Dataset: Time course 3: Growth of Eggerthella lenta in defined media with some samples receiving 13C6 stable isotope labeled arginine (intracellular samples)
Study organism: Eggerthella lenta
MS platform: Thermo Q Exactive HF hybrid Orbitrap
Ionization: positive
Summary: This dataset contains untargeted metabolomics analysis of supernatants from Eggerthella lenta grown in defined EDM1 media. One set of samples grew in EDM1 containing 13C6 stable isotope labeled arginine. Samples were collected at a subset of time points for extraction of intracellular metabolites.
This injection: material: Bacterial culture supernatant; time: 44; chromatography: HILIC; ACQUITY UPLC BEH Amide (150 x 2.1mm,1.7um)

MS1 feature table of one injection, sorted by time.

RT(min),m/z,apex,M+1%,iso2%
1.70,217.0980,8.6e4,-,-
1.70,182.9408,8.6e4,-,-
1.70,117.0741,8.6e4,-,-
1.70,196.1837,8.4e4,-,-
1.70,88.0952,6.7e4,-,-
1.70,108.5177,6.7e4,-,-
1.70,145.0974,6.2e4,-,-
1.70,221.9936,5.8e4,-,-
1.71,332.3163,5.0e5,-,-
1.71,141.9526,2.8e5,-,-
1.71,182.9767,2.6e5,-,-
1.71,214.1497,2.6e5,-,-
1.71,124.0759,2.3e5,-,-
1.71,284.2071,1.9e5,-,-
1.71,200.1278,1.5e5,-,-
1.71,187.9849,1.1e5,-,-
1.71,141.9288,9.5e4,-,-
1.71,99.0138,8.7e4,-,-
1.71,331.9167,7.0e4,-,-
1.71,520.3335,6.9e4,-,-
1.71,201.1595,5.2e4,-,-
1.71,103.9578,4.9e4,-,-
1.72,223.0546,5.2e4,-,-
1.74,284.3315,5.3e5,-,-
1.74,214.1803,2.8e5,-,-
1.74,232.1914,1.5e5,-,-
1.74,200.9723,1.4e5,-,-
1.74,333.3197,1.3e5,-,-
1.74,144.9766,1.1e5,-,-
1.74,198.1960,8.8e4,-,-
1.74,218.1538,6.5e4,-,-
1.74,170.9613,4.7e4,-,-
1.74,213.2080,8.7e4,-,-
1.74,173.1286,8.2e4,-,-
1.74,184.5399,5.7e4,-,-
1.74,160.1334,4.8e4,-,-
1.75,198.1769,3.1e5,-,-
1.75,174.1129,1.4e5,-,-
1.75,228.0083,5.4e4,-,-
1.75,309.8955,5.4e4,-,-
1.75,99.9481,4.7e4,-,-
1.75,337.1215,4.5e4,-,-
1.76,283.1754,4.6e5,16,-
1.76,158.1654,4.2e5,-,-
1.76,156.1021,3.2e5,-,-
1.76,64.0740,1.5e5,-,-
1.76,193.1342,8.3e4,-,-
1.76,328.2334,6.4e4,-,-
1.76,76.0394,6.1e4,-,-
1.76,389.2577,5.9e4,-,-
1.76,276.8974,5.0e4,-,-
1.76,99.0554,4.8e4,-,-
1.77,214.0316,3.3e5,-,-
1.77,146.0602,3.1e5,-,-
1.77,94.0653,5.4e4,-,-
1.77,357.8239,4.8e4,-,-
1.77,170.1544,4.8e4,-,-
1.78,214.1262,7.1e4,-,-
1.79,141.9994,6.9e4,-,-
1.79,143.1180,6.4e4,-,-
1.79,208.1700,5.2e4,-,-
1.79,151.1313,5.0e4,-,-
1.79,228.2324,4.4e4,-,-
1.79,114.9352,4.3e4,-,-
1.80,198.1769,2.2e5,-,-
1.80,99.0918,6.4e4,-,-
1.82,354.9324,1.5e5,-,-
1.82,298.1344,1.3e5,-,-
1.82,248.1286,1.1e5,-,-
1.82,141.9906,8.8e4,-,-
1.82,260.1686,7.7e4,-,-
1.82,327.2017,7.2e4,-,-
1.82,304.9026,6.5e4,-,-
1.82,183.0017,5.5e4,-,-
1.82,182.1538,5.4e4,-,-
1.82,214.2051,5.2e4,-,-
1.83,184.9894,1.6e5,-,-
1.83,214.0637,1.2e5,-,-
1.83,221.0109,7.8e4,-,-
1.83,108.5176,5.3e4,-,-
1.85,250.9854,1.3e5,-,-
1.85,246.0063,1.0e5,-,-
1.85,214.1415,9.5e4,-,-
1.85,71.0493,6.9e4,-,-
1.85,118.0677,6.7e4,-,-
1.85,97.9656,6.5e4,-,-
1.85,221.9938,6.2e4,-,-
1.85,177.9801,5.5e4,-,-
1.85,300.3096,4.4e4,-,-
1.86,217.0978,6.3e4,-,-
1.86,187.1440,5.8e4,-,-
1.86,214.1329,5.5e4,-,-
1.86,214.0499,5.2e4,-,-
1.87,213.2121,1.1e5,-,-
1.87,94.0653,5.4e4,-,-
1.87,438.3794,4.8e4,-,-
1.87,182.9397,7.8e4,-,-
1.87,146.0272,5.8e4,-,-
1.87,104.9591,5.5e4,-,-
1.87,197.1659,5.4e4,-,-
